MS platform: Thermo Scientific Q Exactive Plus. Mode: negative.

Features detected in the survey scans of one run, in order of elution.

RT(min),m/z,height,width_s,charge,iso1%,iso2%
3.96,165.0306,9.3e4,4,-,-,-
3.98,277.0025,1.3e5,4,1,9,-
4.00,837.3007,1.6e5,4,1,39,13
4.01,189.0407,2.2e5,5,1,7,-
4.03,184.0616,4.0e5,5,1,8,-
4.04,245.1144,4.0e5,5,1,11,-
4.04,357.0763,3.6e5,10,1,15,4
4.04,316.0675,2.0e5,5,-,-,-
4.04,333.0578,1.9e5,5,1,12,-
4.05,229.1558,2.3e5,4,1,14,-
4.05,344.0810,9.3e4,4,1,14,-
4.06,231.1351,1.7e5,6,1,13,-
4.07,313.1294,7.8e5,4,1,16,2
4.07,167.0350,2.8e5,5,1,9,-
4.07,376.1251,8.7e4,4,1,15,-
4.09,253.1195,5.1e5,4,1,12,-
4.09,366.1055,9.8e4,3,1,16,-
4.11,333.0764,2.2e5,4,1,12,3
4.11,273.1095,9.5e4,5,1,14,-
4.12,181.9919,1.4e5,5,1,7,-
4.16,145.0507,5.6e5,7,-,-,-
4.18,209.0933,9.1e4,46,-,-,-
4.18,261.0075,1.6e5,5,1,10,-
4.20,161.0820,3.5e5,4,-,-,-
4.20,242.0130,2.3e5,4,1,9,-
4.20,246.9919,1.5e5,4,1,8,-
4.21,188.0930,4.3e5,5,1,7,-
4.24,176.0388,2.4e5,5,-,-,-
4.26,837.3003,5.3e5,3,1,32,12
4.26,302.1359,8.6e4,5,1,13,-
4.27,281.0892,1.6e5,3,1,11,-
4.27,519.2673,8.3e4,10,1,26,-
4.29,279.0848,8.4e4,3,-,-,-
4.30,161.0820,5.4e5,6,-,-,-
4.30,246.0984,3.6e5,4,1,9,-
4.30,329.1831,1.0e5,4,1,15,-
4.31,193.0541,1.9e5,16,1,8,-
4.31,183.0663,1.2e5,4,-,-,-
4.32,251.1039,9.6e4,4,1,12,-
4.35,345.1127,9.9e4,4,1,15,-
